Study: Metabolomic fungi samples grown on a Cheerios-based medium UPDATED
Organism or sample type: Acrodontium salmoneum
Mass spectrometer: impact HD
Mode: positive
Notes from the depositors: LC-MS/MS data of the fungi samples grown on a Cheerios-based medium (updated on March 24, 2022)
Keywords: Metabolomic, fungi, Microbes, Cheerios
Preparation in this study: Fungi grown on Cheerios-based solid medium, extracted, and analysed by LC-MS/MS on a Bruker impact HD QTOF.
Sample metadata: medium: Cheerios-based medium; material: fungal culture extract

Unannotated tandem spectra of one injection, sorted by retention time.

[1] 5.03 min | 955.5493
199.107 248 / 263.139 594 / 277.155 355 /
286.174 240 / 346.176 892 / 347.180 248 /
360.191 203 / 445.245 1000 / 446.249 411 /
638.388 269

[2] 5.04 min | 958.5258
199.106 326 / 286.176 390 / 320.160 544 /
346.176 937 / 360.190 280 / 397.248 256 /
431.229 245 / 445.245 1000 / 446.247 250 /
542.298 232

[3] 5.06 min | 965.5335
199.108 240 / 320.161 738 / 346.175 943 /
347.180 224 / 397.246 204 / 445.245 1000 /
446.247 250 / 528.282 370 / 638.389 322 /
841.485 261

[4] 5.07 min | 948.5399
286.175 438 / 300.190 836 / 346.176 817 /
360.192 1000 / 397.245 354 / 431.228 827 /
445.243 814 / 468.282 355 / 542.300 852 /
624.371 580

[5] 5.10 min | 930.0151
199.106 151 / 263.138 1000 / 264.143 143 /
346.177 538 / 360.194 215 / 397.246 170 /
431.230 291 / 445.244 585 / 624.370 323 /
792.433 132

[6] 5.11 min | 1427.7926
346.172 234 / 397.245 421 / 431.229 292 /
445.245 1000 / 446.250 270 / 756.425 252 /
841.484 467 / 912.512 230 / 1068.606 497 /
1069.610 302

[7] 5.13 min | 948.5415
199.108 184 / 263.139 293 / 277.155 326 /
300.192 434 / 346.176 888 / 397.242 182 /
445.243 1000 / 446.247 208 / 528.280 205 /
624.373 300

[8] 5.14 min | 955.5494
300.192 860 / 346.176 645 / 360.192 593 /
397.245 204 / 445.245 1000 / 446.248 273 /
482.298 296 / 542.297 566 / 624.372 435 /
841.483 364

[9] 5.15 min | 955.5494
300.192 862 / 346.176 739 / 360.192 517 /
397.244 228 / 445.245 1000 / 446.248 284 /
482.299 247 / 542.298 446 / 624.372 365 /
841.483 312

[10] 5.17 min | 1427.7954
346.176 319 / 397.244 298 / 445.244 1000 /
446.245 324 / 624.371 206 / 841.483 491 /
842.483 224 / 912.519 217 / 1068.614 379 /
1069.619 244

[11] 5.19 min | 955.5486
199.107 205 / 300.192 734 / 346.176 637 /
360.191 515 / 445.245 1000 / 446.247 225 /
482.296 229 / 542.298 440 / 624.370 329 /
841.484 307

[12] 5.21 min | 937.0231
199.107 139 / 263.139 1000 / 264.142 154 /
346.176 480 / 360.192 223 / 445.245 715 /
446.248 184 / 542.299 130 / 624.371 332 /
841.481 120
